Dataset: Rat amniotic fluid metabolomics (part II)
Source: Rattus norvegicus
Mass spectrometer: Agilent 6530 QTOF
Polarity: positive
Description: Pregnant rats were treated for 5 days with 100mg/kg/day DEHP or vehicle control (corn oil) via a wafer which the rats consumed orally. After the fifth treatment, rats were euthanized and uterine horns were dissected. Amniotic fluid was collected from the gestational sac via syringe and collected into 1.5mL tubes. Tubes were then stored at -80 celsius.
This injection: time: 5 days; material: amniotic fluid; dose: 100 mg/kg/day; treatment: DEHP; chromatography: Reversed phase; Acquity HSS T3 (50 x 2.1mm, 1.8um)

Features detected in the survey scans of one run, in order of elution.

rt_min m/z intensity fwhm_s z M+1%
21.37 331.179 2.4e3 5 - -
21.37 313.234 2.3e3 3 - -
21.37 185.109 2.1e3 7 - -
21.38 311.195 4.6e3 9 - -
21.38 331.183 2.9e3 4 - -
21.38 143.090 2.4e3 4 - -
21.38 355.238 2.4e3 3 - -
21.38 281.224 2.0e3 5 - -
21.39 263.198 3.4e3 20 - -
21.39 369.244 2.7e3 11 - -
21.40 233.188 2.5e3 5 - -
21.41 335.241 2.9e3 16 - -
21.41 185.108 2.1e3 5 - -
21.42 382.440 2.8e3 4 - -
21.42 525.282 2.4e3 4 1 40
21.43 157.575 2.9e3 5 - -
21.43 360.361 2.2e3 6 - -
21.43 337.109 5.6e3 4 - -
21.43 483.204 3.5e3 3 1 23
21.44 319.225 6.1e3 34 1 27
21.45 295.216 7.9e3 3 - -
21.45 277.213 2.6e3 33 - -
21.45 139.976 2.0e3 7 - -
21.46 317.208 3.3e3 5 - -
21.46 185.989 2.3e3 6 - -
21.47 601.206 2.1e3 4 1 41
21.48 583.254 5.8e3 5 1 34
21.48 645.292 3.5e3 5 1 46
21.48 613.268 2.0e3 5 - -
21.48 343.223 3.4e3 8 1 25
21.48 253.207 2.1e3 4 - -
21.48 117.955 1.9e3 10 - -
21.49 349.234 2.8e3 9 1 28
21.49 129.025 2.2e3 6 - -
21.49 225.911 1.8e3 59 - -
21.50 317.204 2.7e3 3 - -
21.51 426.358 4.2e3 4 - -
21.51 281.226 2.1e3 3 - -
21.52 310.238 4.4e3 4 - -
21.52 186.596 3.2e3 4 - -
21.52 377.166 1.8e3 5 - -
21.52 347.214 1.8e3 10 - -
21.53 413.198 2.5e3 3 - -
21.53 324.254 2.3e3 6 - -
21.53 311.215 2.1e3 3 - -
21.53 284.239 2.7e3 3 1 23
21.55 368.352 3.8e3 3 1 38
21.56 168.016 3.0e3 94 - -
21.57 351.247 3.1e3 20 - -
21.57 552.261 2.8e3 4 1 36
21.57 295.606 2.7e3 5 - -
21.57 357.258 2.4e3 3 - -
21.57 188.980 2.0e3 3 - -
21.57 104.108 1.9e3 4 - -
21.57 206.631 1.9e3 11 - -
21.58 361.236 3.5e3 5 1 28
21.58 338.243 1.8e3 2 - -
21.59 139.981 2.5e3 10 - -
21.59 140.069 2.3e3 23 - -
21.59 355.251 2.3e3 11 - -
21.59 129.029 2.0e3 6 - -
21.60 358.368 7.5e3 3 1 28
21.60 255.230 2.8e3 8 - -
21.60 341.211 2.4e3 7 - -
21.60 317.208 2.1e3 5 - -
21.61 185.109 2.6e3 13 - -
21.62 127.985 6.1e3 443 - -
21.62 331.192 2.2e3 4 - -
21.62 203.053 2.0e3 33 - -
21.62 297.231 2.0e3 3 - -
21.63 367.233 2.2e3 6 - -
21.63 142.030 3.1e3 5 - -
21.64 281.213 6.7e3 3 - -
21.64 293.209 5.9e3 6 - -
21.64 277.214 3.6e3 11 1 24
21.64 156.987 3.1e3 46 - -
21.64 143.029 2.6e3 43 - -
21.65 266.638 7.6e3 8 - -
21.65 351.250 3.4e3 17 - -
21.65 516.304 2.8e3 4 1 36
21.66 185.992 3.1e3 24 - -
21.66 314.342 3.0e3 4 - -
21.66 173.963 1.9e3 19 - -
21.67 214.918 4.5e3 129 - -
21.67 373.236 3.6e3 2 - -
21.67 118.087 1.8e3 22 - -
21.68 445.312 1.9e3 3 - -
21.70 322.268 6.3e3 7 - -
21.70 361.154 2.0e3 3 - -
21.71 163.088 3.4e3 5 - -
21.72 389.151 8.6e3 5 1 25
21.72 168.031 6.4e3 3 - -
21.72 387.148 5.2e3 4 - -
21.72 449.298 2.3e3 3 - -
21.72 329.215 2.1e3 7 - -
21.73 187.986 2.0e3 5 - -
21.74 430.388 4.8e3 3 - -
21.75 399.251 2.4e3 5 - -
21.75 117.956 1.9e3 12 - -
21.76 140.583 4.4e3 3 - -
21.76 419.170 3.0e3 20 - -
21.76 296.214 2.4e3 6 - -
21.76 322.252 2.1e3 3 - -
21.77 285.140 6.5e3 4 1 20
21.77 542.325 6.0e3 4 1 31
21.77 290.640 5.8e3 4 2 36
21.77 394.329 3.6e3 4 - -
21.77 298.140 3.3e3 3 - -
21.77 339.245 3.3e3 10 - -
21.77 296.132 3.3e3 4 - -
21.77 326.169 2.8e3 2 - -
21.77 564.307 2.5e3 4 1 52
21.77 161.103 2.2e3 6 - -
21.77 343.225 2.1e3 2 - -
21.77 343.144 2.1e3 9 - -
21.78 278.640 8.1e3 5 1 12
21.78 385.379 6.7e3 3 1 34
21.78 397.237 2.7e3 7 - -
21.78 439.314 2.7e3 2 - -
21.78 281.241 2.7e3 5 - -
21.78 518.324 8.3e3 4 1 35
21.78 540.308 4.1e3 4 1 34
21.78 263.199 3.4e3 7 - -
21.78 291.224 2.1e3 14 - -
21.79 380.257 7.3e3 8 1 34
21.79 140.962 5.0e3 5 - -
21.79 307.236 4.1e3 4 - -
21.79 156.986 2.9e3 17 - -
21.80 373.235 4.2e3 9 1 30
21.80 367.235 2.1e3 4 - -
21.80 260.642 1.8e3 3 - -
21.81 441.227 5.3e3 4 1 32
21.81 537.341 2.6e3 4 - -
21.81 147.952 2.4e3 46 - -
21.81 112.987 2.0e3 81 - -
21.82 301.215 3.4e3 8 - -
21.83 311.218 4.5e3 2 - -
21.83 428.372 2.4e3 4 - -
21.83 140.067 2.2e3 5 - -
21.83 584.298 1.9e3 5 - -
21.83 503.355 1.9e3 7 - -
21.83 133.973 1.8e3 17 - -
21.83 293.213 5.1e3 7 - -
21.83 425.222 3.3e3 4 - -
21.83 86.960 2.2e3 150 - -
21.83 513.301 1.8e3 7 - -
21.84 320.234 2.2e3 14 - -
21.85 319.225 9.5e3 14 1 21
21.85 399.265 2.8e3 5 - -
21.85 581.365 2.4e3 3 - -
21.86 452.276 3.3e3 4 - -
21.86 255.230 2.1e3 7 - -
21.87 295.224 4.7e3 8 - -
21.87 353.261 3.4e3 22 - -
21.87 245.616 3.0e3 4 - -
21.88 302.225 4.7e3 3 - -
21.88 378.143 2.8e3 19 - -
21.88 351.253 2.7e3 5 - -
21.88 303.228 2.4e3 16 - -
21.88 395.246 2.4e3 4 1 32
21.88 143.026 2.3e3 3 - -
21.88 173.965 2.1e3 9 - -
21.88 371.232 1.8e3 5 - -
21.88 313.232 1.9e3 7 - -
21.89 443.298 6.9e3 5 1 26
21.89 431.315 5.3e3 3 1 35
21.89 275.626 3.9e3 7 - -
21.89 313.157 3.3e3 4 2 45
21.89 185.111 3.2e3 10 - -
21.89 92.474 2.4e3 69 - -
21.89 203.054 2.4e3 17 - -
21.89 604.387 2.2e3 4 - -
21.89 570.336 1.8e3 5 1 46
21.90 158.012 6.8e3 369 - -
21.90 515.277 5.1e3 5 - -
21.90 578.278 3.9e3 8 - -
21.90 392.313 2.8e3 6 - -
21.90 274.628 2.7e3 8 - -
21.90 518.311 1.8e3 5 - -
21.91 277.213 4.3e3 14 1 21
21.91 308.616 3.9e3 8 - -
21.91 267.643 3.6e3 6 - -
21.91 496.330 3.1e3 9 - -
21.91 324.258 2.3e3 11 - -
21.92 140.962 5.6e3 17 - -
21.92 553.316 3.5e3 4 1 39
21.92 188.918 3.0e3 72 - -
21.92 339.250 2.1e3 3 - -
21.92 383.272 1.8e3 13 - -
21.93 185.108 3.2e3 7 - -
21.93 168.017 2.4e3 20 - -
21.94 487.324 9.4e3 5 1 29
21.94 397.309 7.2e3 3 1 36
21.94 353.266 5.2e3 9 1 35
21.95 455.313 6.7e3 3 1 33
21.95 288.634 2.7e3 3 - -
21.95 604.296 2.3e3 3 - -
21.95 321.624 2.0e3 3 - -
21.95 287.635 1.9e3 4 - -
21.95 146.959 1.8e3 14 - -
21.95 497.335 1.8e3 4 - -
21.96 279.226 2.1e3 4 - -
21.96 258.626 2.0e3 3 - -
21.97 394.332 4.5e3 4 - -
21.97 628.295 4.4e3 4 1 35
21.97 104.107 3.7e3 4 - -
21.97 299.633 3.5e3 3 - -
21.97 291.228 1.9e3 3 - -
21.97 117.956 1.8e3 8 - -
21.98 568.338 9.5e3 3 1 29
21.98 260.640 9.3e3 3 2 26
21.98 482.326 8.7e3 3 - -
21.98 504.307 6.4e3 4 1 29
21.98 300.634 5.8e3 4 2 52
21.98 531.351 5.5e3 5 1 39
21.98 478.294 3.0e3 4 - -
21.98 634.311 2.8e3 3 - -
21.98 607.327 2.5e3 4 1 58
21.98 563.310 2.3e3 3 - -
21.98 582.298 1.8e3 3 - -
21.98 303.647 7.2e3 3 2 34
21.98 343.192 6.8e3 3 1 26
21.98 590.325 4.8e3 2 1 43
21.98 333.625 3.7e3 4 - -
21.98 140.069 2.4e3 15 - -
21.98 133.973 1.9e3 17 - -
21.98 112.007 1.8e3 53 - -
21.99 447.265 6.6e3 5 1 29
21.99 201.132 6.0e3 5 2 24
21.99 195.123 5.3e3 6 - -
21.99 380.336 4.2e3 4 - -
21.99 524.275 4.1e3 4 - -
22.00 548.278 4.3e3 3 1 46
22.00 331.227 3.1e3 7 - -
22.00 540.243 1.8e3 3 1 47
22.01 339.239 2.5e3 5 - -
22.01 564.242 2.0e3 2 - -
22.02 481.263 2.1e3 5 - -
22.02 139.054 1.9e3 4 - -
22.02 310.225 1.8e3 6 - -
22.03 239.150 8.8e3 5 1 17
22.03 291.226 2.7e3 7 - -
22.03 575.379 2.2e3 4 1 49
22.03 255.231 2.0e3 9 - -
22.03 337.235 9.3e3 3 1 22
22.04 189.620 8.9e3 4 2 30
22.04 299.258 6.5e3 5 - -
22.04 169.106 5.6e3 4 - -
22.04 206.632 4.8e3 15 2 44
22.04 378.229 2.5e3 2 - -
22.04 211.933 1.9e3 47 - -
22.04 151.038 1.9e3 5 - -
22.04 250.213 1.8e3 3 - -
22.05 283.175 7.6e3 3 - -
22.05 415.301 3.8e3 3 1 38
22.05 293.211 3.6e3 6 - -
22.05 295.220 3.1e3 8 - -
22.06 489.318 3.3e3 5 1 40
22.06 147.952 2.8e3 11 - -
22.06 193.124 2.4e3 6 - -
22.06 482.402 1.8e3 4 - -
22.08 459.329 5.3e3 6 - -
22.08 610.313 4.2e3 3 1 40
22.08 375.252 3.8e3 4 - -
22.08 321.623 3.7e3 5 - -
22.08 329.612 2.3e3 4 - -
22.08 328.610 2.2e3 5 - -
22.08 428.772 2.2e3 4 - -
22.08 308.626 1.9e3 4 - -
22.08 333.623 7.9e3 4 2 34
22.08 604.291 7.4e3 4 1 62
22.08 287.634 6.2e3 4 - -
22.08 571.301 6.0e3 3 2 43
22.08 822.978 5.4e3 3 2 98
22.08 289.631 5.3e3 3 - -
22.08 429.776 5.2e3 4 - -
22.08 299.136 5.1e3 4 - -
22.08 380.527 4.5e3 2 3 78
22.08 440.772 4.0e3 4 2 58
22.08 562.799 3.2e3 2 - -
22.08 281.645 2.7e3 3 - -
22.08 594.274 2.7e3 4 - -
22.08 593.292 2.7e3 3 - -
22.08 810.976 2.3e3 2 2 107
22.08 190.627 2.2e3 3 - -
22.08 652.288 2.0e3 3 - -
22.08 389.203 1.9e3 5 - -
22.08 650.270 1.8e3 3 - -
22.09 441.780 9.6e3 4 2 57
22.09 572.299 9.5e3 3 2 57
22.09 582.294 8.2e3 4 1 61
22.09 556.442 7.8e3 5 1 33
22.09 539.410 7.3e3 4 1 40
22.09 574.298 7.1e3 3 2 60
22.09 600.272 6.9e3 4 1 48
22.09 624.281 6.8e3 4 1 40
22.09 388.527 6.3e3 3 3 73
22.09 834.975 6.1e3 3 - -
22.09 634.310 6.1e3 4 1 43
22.09 293.644 6.1e3 4 - -
22.09 320.624 3.5e3 3 - -
22.09 559.297 3.4e3 4 - -
22.09 558.289 3.3e3 3 - -
22.09 618.265 3.1e3 4 - -
22.09 334.129 3.0e3 5 - -
22.09 639.261 2.8e3 4 - -
22.09 341.610 2.5e3 3 - -
22.09 581.319 2.4e3 2 - -
22.09 598.260 2.2e3 3 1 62
22.09 294.160 2.1e3 3 - -
22.10 530.291 8.4e3 3 2 60
22.10 258.624 6.0e3 3 2 32
22.10 623.370 5.7e3 3 - -
22.10 283.653 4.7e3 3 - -
22.10 235.204 3.5e3 3 - -
22.10 500.278 3.5e3 3 1 36
22.10 600.468 3.3e3 4 - -
22.10 550.296 3.2e3 3 - -
22.10 801.955 2.2e3 3 - -
22.10 531.302 2.2e3 3 - -
22.10 342.609 2.0e3 4 - -
22.11 533.273 5.1e3 2 - -
22.11 62.061 4.5e3 4 - -
22.11 269.246 4.0e3 4 - -
22.11 533.766 3.3e3 3 - -
22.11 583.439 2.7e3 4 - -
22.11 311.696 1.9e3 5 - -
22.12 649.450 8.1e3 4 1 41
22.12 419.277 6.0e3 5 1 35
22.12 377.177 4.7e3 2 - -
22.12 479.192 3.8e3 4 - -
22.12 487.326 3.4e3 3 - -
22.12 399.357 3.3e3 3 - -
22.12 399.226 3.1e3 2 - -
22.12 420.756 3.0e3 2 - -
22.12 432.761 2.6e3 4 - -
22.12 667.395 2.3e3 4 - -
22.12 578.280 2.1e3 4 - -
22.12 252.144 1.8e3 2 - -
22.13 417.778 4.2e3 3 - -
22.13 276.635 3.7e3 3 - -
22.13 581.309 2.9e3 2 - -
22.13 396.215 2.8e3 11 - -
22.13 534.297 2.2e3 4 - -
22.13 400.223 2.2e3 4 - -
22.13 515.813 1.9e3 2 - -
22.13 467.246 6.0e3 3 1 37
22.13 309.623 5.8e3 3 - -
22.13 333.248 4.7e3 4 - -
22.13 297.152 3.8e3 2 - -
22.13 275.635 3.7e3 3 - -
22.13 693.478 2.8e3 5 1 47
22.13 529.297 2.1e3 4 - -
22.14 325.238 7.4e3 3 - -
22.14 380.250 4.5e3 11 - -
22.14 246.624 3.9e3 3 - -
22.14 145.077 2.0e3 4 - -
22.14 171.102 2.0e3 5 - -
22.14 368.261 1.9e3 4 - -
22.14 291.225 1.9e3 3 - -
22.14 298.150 1.8e3 3 - -
22.15 273.648 2.3e3 3 - -
22.15 369.249 2.2e3 8 - -
22.15 455.305 1.8e3 5 - -
22.16 350.302 6.1e3 6 - -
22.16 319.228 3.4e3 8 - -
22.16 398.222 3.3e3 10 - -
22.16 295.210 3.0e3 4 - -
22.16 193.122 2.4e3 4 - -
22.17 352.251 2.4e3 5 - -
22.17 366.289 2.2e3 2 - -
22.17 140.068 2.1e3 5 - -
22.17 386.394 1.8e3 3 - -
22.18 307.243 8.7e3 3 - -
22.18 168.017 2.4e3 19 - -
22.18 338.255 2.3e3 5 - -
22.18 358.243 2.3e3 7 - -
22.18 279.227 2.1e3 8 - -
22.18 112.988 1.8e3 8 - -
22.18 251.047 2.5e3 2 - -
22.18 169.104 2.5e3 7 - -
22.18 284.163 2.1e3 2 - -
22.18 499.374 2.0e3 3 1 41
22.18 300.233 1.8e3 4 - -
22.19 182.985 9.5e3 759 - -
22.19 351.266 3.2e3 4 - -
22.19 382.261 2.1e3 10 - -
22.19 181.622 2.0e3 8 - -
22.20 331.226 4.4e3 6 - -
22.20 207.134 2.3e3 8 - -
22.20 401.260 2.0e3 9 - -
22.20 117.955 1.8e3 8 - -
22.21 140.961 6.6e3 7 - -
22.21 97.970 5.7e3 98 - -
22.21 185.109 3.9e3 8 - -
22.21 188.918 3.7e3 8 - -
22.21 139.980 3.6e3 15 - -
22.21 147.955 3.6e3 13 - -
22.21 351.257 3.4e3 5 - -
22.21 144.065 3.0e3 8 - -
